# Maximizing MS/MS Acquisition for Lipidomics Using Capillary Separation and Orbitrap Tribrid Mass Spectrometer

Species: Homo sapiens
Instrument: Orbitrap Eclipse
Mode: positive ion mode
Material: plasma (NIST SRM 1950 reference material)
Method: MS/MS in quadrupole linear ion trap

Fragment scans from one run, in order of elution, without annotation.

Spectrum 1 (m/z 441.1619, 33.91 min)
81.0120 42
83.0010 49
96.8990 49
99.0360 999
158.9540 144
181.0340 71
202.2021 50
265.1180 105
315.1580 56
352.1121 333
356.8400 155
371.0421 71
381.3220 163
384.9830 88

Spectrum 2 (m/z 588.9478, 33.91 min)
356.8490 999
371.8280 494
372.7701 67
388.8710 72
397.8380 82
398.4810 196
398.8890 260
414.0770 154
430.8890 79
439.8790 78
440.7820 323
441.1850 129
455.9010 264
482.9820 153

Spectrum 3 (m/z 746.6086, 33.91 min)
85.9660 44
146.9211 31
184.0771 999
185.0560 203
186.0100 21
286.3331 32
287.2710 86
601.6690 27
606.5010 34
623.5000 125

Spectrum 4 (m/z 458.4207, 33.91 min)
109.0320 111
111.0020 97
121.1000 175
127.1090 879
143.0011 115
153.0201 185
180.9860 531
199.1601 162
203.0800 562
308.3180 999
315.3770 111
358.7130 139
387.2730 134
405.1630 115

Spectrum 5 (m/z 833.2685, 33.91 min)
149.0450 258
167.0960 200
184.0880 615
221.1570 233
225.1051 382
226.9950 280
239.0441 345
298.9861 316
300.0310 187
301.0381 201
355.1620 480
356.0430 322
650.6760 999
774.5801 419

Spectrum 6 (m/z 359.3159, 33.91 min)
54.9620 88
57.0570 174
71.0731 182
72.9961 165
81.0170 81
91.0630 142
95.0490 103
97.1330 69
99.1210 999
100.0460 426
177.1130 72
270.0650 181
325.0150 90
341.2080 234

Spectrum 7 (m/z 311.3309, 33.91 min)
56.9411 100
69.0121 60
71.0301 48
72.9771 205
83.0901 70
84.9960 58
91.0591 166
97.0501 39
111.0910 44
221.0421 808
225.0430 421
227.0730 63
239.0270 999
293.1070 45

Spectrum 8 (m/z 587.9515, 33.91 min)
355.7060 999
356.7930 145
359.7491 186
371.0180 188
386.7860 184
387.4491 285
396.8530 209
398.0001 291
429.7560 460
439.7820 451
454.8980 284
471.8450 371
481.8921 198
513.7631 189

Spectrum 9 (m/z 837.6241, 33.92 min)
86.0191 41
124.9660 22
146.9791 32
184.0331 999
185.0760 130
655.6671 29
656.6890 199
657.0850 24
779.5450 30
780.5240 92
780.8651 76

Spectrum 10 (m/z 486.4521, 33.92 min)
59.9850 999
83.9761 74
101.9350 110
151.1280 78
201.8191 125
256.1960 81
293.8900 74
334.8940 87
358.1920 123
374.2000 83
403.1640 89
415.3290 226
430.7660 76
468.2780 106

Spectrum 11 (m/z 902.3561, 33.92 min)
74.0330 74
85.0490 36
86.0870 160
146.8751 176
184.0540 201
582.5560 22
652.8221 21
697.7640 164
719.6271 486
834.9090 21
843.7031 999
844.3590 88

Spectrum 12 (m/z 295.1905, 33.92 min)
56.9960 64
59.0060 27
72.9690 266
73.9810 122
86.9710 30
90.9770 235
92.0090 111
136.1250 23
225.0000 443
225.9870 999
227.0730 92
228.0290 206
228.8780 30
278.2831 21

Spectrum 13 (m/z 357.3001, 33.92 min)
57.0611 230
72.9150 789
81.0060 162
83.0001 170
91.0240 578
93.0940 200
97.0870 133
121.0341 120
135.0540 156
265.3030 205
285.0450 246
285.7780 152
286.9880 999
339.2990 262

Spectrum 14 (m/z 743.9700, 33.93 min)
183.9820 424
384.8530 188
412.7100 329
454.8070 602
469.8400 291
483.8180 212
495.8250 159
496.9090 712
511.8290 681
525.8700 261
538.8361 999
578.8770 216
620.9540 992
701.7680 168

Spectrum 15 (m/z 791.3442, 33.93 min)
184.0260 999
185.1170 22
262.2361 25
264.2111 62
315.3620 367
526.3820 22
609.4370 25
609.7580 24
651.6780 58
668.6640 53
669.0771 25
733.5090 60
775.3220 80
775.7420 23

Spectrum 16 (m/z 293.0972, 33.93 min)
57.0271 119
59.0250 103
83.0171 41
84.9490 66
95.0620 52
101.0630 660
108.9971 50
123.0191 999
131.1671 46
135.0310 62
148.9651 372
151.0360 52
197.0360 172
275.2350 65

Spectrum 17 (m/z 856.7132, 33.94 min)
86.0640 79
146.8360 43
184.0910 999
185.0901 238
186.1220 47
675.6610 227
799.6100 74

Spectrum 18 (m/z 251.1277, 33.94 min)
57.0430 123
58.9491 999
94.9940 141
99.0510 228
105.0840 59
109.0520 41
120.1011 92
135.0860 37
148.9440 264
152.0070 44
153.0140 89
191.1270 42
195.0571 50
233.1071 108

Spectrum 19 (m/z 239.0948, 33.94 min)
44.9660 285
54.9560 170
56.9441 380
73.0430 589
91.0340 463
92.0670 404
97.0141 215
110.1211 233
110.9890 181
157.9971 327
194.0430 229
195.1411 169
212.0920 185
222.0160 999

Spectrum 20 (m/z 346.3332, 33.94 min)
54.9770 372
66.9000 444
69.0200 670
71.0190 488
83.0191 557
93.0680 394
96.9761 587
99.0770 999
120.9771 495
135.1190 468
171.0930 478
272.1280 509
311.1810 389
328.2921 425

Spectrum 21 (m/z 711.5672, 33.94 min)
95.1000 119
137.0470 44
149.1810 60
272.3210 52
325.1121 66
343.1111 80
405.1740 56
528.7120 63
570.5660 999
599.4810 147
652.4661 47
652.8021 36
655.5510 140
655.9870 36

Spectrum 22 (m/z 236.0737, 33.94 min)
56.0020 112
56.9831 326
58.0061 147
76.9911 69
94.9491 386
102.0530 91
104.1100 173
105.1230 106
135.0320 60
141.0380 536
179.1770 97
180.1340 302
208.0490 40
219.1020 999

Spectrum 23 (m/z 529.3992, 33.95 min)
86.0720 40
102.1030 87
184.0680 999
511.4510 182

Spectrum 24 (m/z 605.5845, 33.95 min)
71.0260 58
81.0780 59
83.0840 74
95.1091 93
97.0810 79
109.0690 54
225.0790 60
264.3051 380
265.2610 363
282.3091 67
299.2600 999
346.4081 987
570.6470 937
587.5701 53

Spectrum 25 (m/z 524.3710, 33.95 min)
86.0420 54
104.1401 863
184.0170 999
341.1340 25
358.8850 21
447.3710 20
506.3581 148
506.8661 27

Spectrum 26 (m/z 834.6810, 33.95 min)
86.0481 64
124.9580 23
146.9700 32
184.0690 999
651.5820 142
775.5941 66

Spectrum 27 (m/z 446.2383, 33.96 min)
72.9531 237
74.0201 120
91.0640 202
99.0711 910
149.0450 138
166.9381 104
185.1880 79
186.1321 99
203.1290 394
204.1841 255
205.1470 163
341.9940 238
359.0300 295
359.9200 999

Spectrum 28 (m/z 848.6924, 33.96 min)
148.9921 366
167.0320 318
184.0650 761
221.0641 663
223.1210 266
225.0531 759
225.9550 223
227.0760 436
239.0800 999
240.1060 298
241.0081 294
295.0970 338
299.0880 560
300.9890 211

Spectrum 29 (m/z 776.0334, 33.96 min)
315.3610 440
384.8020 405
426.7410 530
441.7401 276
468.8581 477
483.8390 325
510.9341 999
514.6721 278
526.9620 272
542.8790 681
578.9350 333
591.9440 338
606.0001 309
715.9941 566

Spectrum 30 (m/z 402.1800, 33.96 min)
99.0391 459
149.0320 248
167.0680 184
171.1080 169
221.0940 342
222.0941 508
225.0070 840
226.0010 999
239.0360 570
240.1330 721
295.0551 234
296.0861 749
299.0540 214
300.1090 532

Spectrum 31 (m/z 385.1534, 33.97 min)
72.9300 208
91.0701 185
148.9880 242
167.0310 231
221.1800 198
222.1760 171
223.1590 265
225.0150 477
225.9840 295
227.0160 999
239.0410 201
241.0240 418
297.1071 212
301.0550 271

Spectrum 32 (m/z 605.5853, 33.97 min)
68.9920 58
80.9851 107
84.0481 58
265.1090 124
266.2410 239
283.2350 69
284.3490 58
299.1450 403
300.3020 424
347.4030 612
416.6850 59
570.5471 59
571.5510 999
588.5360 109

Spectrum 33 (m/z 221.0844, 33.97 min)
57.0350 65
73.0630 257
74.9570 114
91.0391 236
93.0640 118
109.1030 36
121.0411 86
123.0590 35
135.1060 40
148.9711 999
163.1780 42
177.1070 43
205.1180 45
209.0101 104

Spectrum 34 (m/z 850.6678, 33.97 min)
148.9980 70
184.0040 999
221.0560 104
222.0830 59
223.1820 88
225.0200 159
227.0531 95
238.8590 81
239.1910 82
240.0211 55
295.0880 60
297.0691 57
298.9830 77
301.0930 97

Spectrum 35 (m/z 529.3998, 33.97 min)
81.1140 52
86.0541 64
94.9440 38
127.0840 26
184.0610 999
185.1291 177
257.8880 41
341.3010 25
369.2680 193
418.4951 34
486.2820 33
495.4120 37
512.4520 207
513.5820 45

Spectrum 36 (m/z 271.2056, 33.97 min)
54.9270 330
56.9540 479
71.0700 439
85.0790 274
94.9800 496
97.0661 270
109.0970 256
130.1591 287
142.0271 557
147.1151 587
159.0530 308
189.0550 384
228.9250 999
253.1641 431

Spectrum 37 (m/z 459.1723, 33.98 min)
149.0430 485
150.1110 410
159.0900 796
167.0800 675
221.0840 734
222.0730 518
225.0180 999
226.0311 887
239.0370 688
240.0020 657
296.1360 270
299.1100 471
300.0920 739
383.2701 886

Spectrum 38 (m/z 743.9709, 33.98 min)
184.1051 999
413.6820 97
428.8790 167
442.8390 109
455.6660 162
456.0180 114
496.7961 107
497.7140 121
512.7711 174
513.0970 122
526.8920 129
539.8530 440
579.9440 95
621.8190 348

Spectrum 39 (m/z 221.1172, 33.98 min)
57.0070 77
73.0520 999
73.9730 452
74.9121 60
86.9661 107
91.0080 944
91.9890 559
94.9480 128
138.0900 80
162.0410 77
166.0230 163
179.9980 55
194.1520 49
207.9780 45

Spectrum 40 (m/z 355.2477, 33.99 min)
56.9590 218
72.9240 625
91.0500 626
95.0430 54
149.1321 71
165.0771 51
193.1360 43
221.2010 44
231.1830 57
249.1591 201
267.1811 137
268.8530 128
277.1330 91
285.0440 999

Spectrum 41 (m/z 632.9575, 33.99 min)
264.2411 999
266.2490 216
354.9960 185
382.6660 344
382.9980 390
397.0551 244
424.9440 598
439.7291 214
466.8750 768
481.8490 320
508.9081 845
524.0010 374
550.9320 807
614.7061 183

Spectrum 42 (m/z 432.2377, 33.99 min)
69.0270 41
91.0950 32
99.1080 26
111.0731 31
119.0500 999
128.9540 41
133.0881 48
135.0520 397
149.0110 22
166.8131 23
168.0150 30
281.1160 40
361.8660 49
415.0481 31

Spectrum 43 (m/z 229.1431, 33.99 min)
54.8980 74
56.9620 31
69.0400 133
72.9960 28
83.0940 55
88.0860 46
95.1190 38
100.0611 999
105.0060 29
108.0270 63
114.0290 140
115.0840 77
151.0760 45
211.2250 35

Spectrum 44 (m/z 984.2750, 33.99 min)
167.1130 480
224.9670 517
239.0531 609
285.1110 485
299.0630 999
300.1421 851
301.1480 875
355.1050 629
356.0860 457
357.0811 793
359.1170 505
359.8180 544
360.9720 806
431.0910 418

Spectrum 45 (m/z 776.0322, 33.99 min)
387.1070 221
401.8401 222
428.7700 390
470.8980 428
485.9370 329
512.9000 999
516.8080 407
544.9010 763
555.0610 235
566.9330 247
580.9620 649
594.7250 235
607.9830 445
718.0320 716

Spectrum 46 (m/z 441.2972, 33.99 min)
56.9770 43
71.0740 39
83.1051 60
95.0990 56
97.0821 55
99.0910 999
111.1470 50
152.9690 40
158.9970 129
181.0790 69
315.1550 54
352.0851 402
381.3150 190
385.1350 78

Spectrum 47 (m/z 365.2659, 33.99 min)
56.9520 931
69.0880 631
95.0760 554
100.9380 448
111.1001 683
135.1751 488
179.1170 706
225.2301 459
265.2480 973
285.0100 568
305.1920 999
307.0851 448
329.9531 402
347.0980 582

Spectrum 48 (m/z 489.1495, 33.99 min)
74.0320 140
91.1231 113
94.9921 104
119.1060 272
123.0630 552
149.1570 123
167.1311 114
294.1750 110
376.8830 106
377.3291 241
400.9340 120
411.1600 439
418.9171 999
419.3640 110

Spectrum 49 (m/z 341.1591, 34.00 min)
57.0180 47
68.9381 39
71.0890 79
72.9640 388
81.1121 71
85.0790 50
91.0751 999
95.0820 96
99.0571 981
109.0040 47
123.0920 46
269.1400 40
323.1030 42
325.0381 262

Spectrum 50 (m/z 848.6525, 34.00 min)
149.0750 362
167.0440 393
184.0361 944
221.0860 629
222.0030 251
225.0440 824
227.0550 301
239.0800 999
240.0181 413
241.1160 311
295.1541 320
298.9980 509
299.9651 290
301.0140 295

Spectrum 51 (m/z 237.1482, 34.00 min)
55.0130 490
56.9120 799
59.0140 780
82.9460 442
94.9960 918
97.0970 598
105.0750 479
109.1230 513
121.1111 587
123.1610 416
149.0030 471
161.0921 451
219.2730 474
220.1101 999

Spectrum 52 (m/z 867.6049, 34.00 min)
146.8141 120
184.0070 223
184.9791 56
531.2601 93
577.5680 60
587.3860 448
599.2730 74
599.5900 217
643.4000 808
699.4650 999
723.5240 324
755.5950 656
782.5961 484
811.6810 213

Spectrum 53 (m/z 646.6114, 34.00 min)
135.0910 90
253.2391 96
262.2180 142
264.2480 999
265.2390 612
266.2701 435
278.3290 245
280.2980 186
283.2120 200
284.6911 71
438.8081 67
441.1861 75
628.5870 298
628.9521 140

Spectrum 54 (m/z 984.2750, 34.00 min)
149.0611 582
225.0220 462
239.0200 602
299.1070 833
299.9730 756
300.9691 759
301.9441 605
354.9440 375
356.1210 635
357.0880 725
358.8860 520
361.0450 999
361.9850 401
432.0420 390

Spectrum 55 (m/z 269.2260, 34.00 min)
57.0061 115
69.0530 80
71.0010 44
81.0290 70
83.0930 73
95.0760 61
97.0940 51
99.0280 999
110.9650 42
123.0310 50
125.1360 37
152.9130 37
213.0170 41
251.1170 40

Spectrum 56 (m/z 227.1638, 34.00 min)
54.9501 999
69.0560 53
72.9370 215
81.0610 30
83.0120 514
95.1100 46
100.0910 94
107.0940 48
109.0890 33
121.0790 44
122.9860 30
149.0780 27
171.0221 28
209.1040 74

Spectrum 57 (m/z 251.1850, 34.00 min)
56.9710 564
58.9350 876
59.9570 260
99.1070 236
101.0920 294
121.0801 206
140.0130 336
149.9610 304
152.9140 195
154.1180 233
195.8880 202
196.2260 443
234.1091 908
235.1760 999

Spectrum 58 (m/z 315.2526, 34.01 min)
54.9160 237
56.9641 453
69.0420 178
71.0611 321
81.0120 277
91.0760 373
92.0780 268
97.0900 238
121.0910 613
139.0401 999
149.0980 318
185.0721 261
203.0810 833
225.9850 236

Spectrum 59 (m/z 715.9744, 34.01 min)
356.6830 274
384.8110 901
399.8420 379
426.7701 887
441.7560 417
468.8751 749
510.9920 999
514.8260 413
515.7510 203
542.8850 400
564.8730 257
578.9350 616
591.9160 277
605.9661 531

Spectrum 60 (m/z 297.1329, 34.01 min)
54.9170 185
56.9760 183
72.9751 225
81.0631 109
83.0930 106
85.0801 99
91.1220 259
97.1010 123
224.9420 351
225.9070 111
226.9680 999
229.0211 106
280.9820 137
283.0960 146
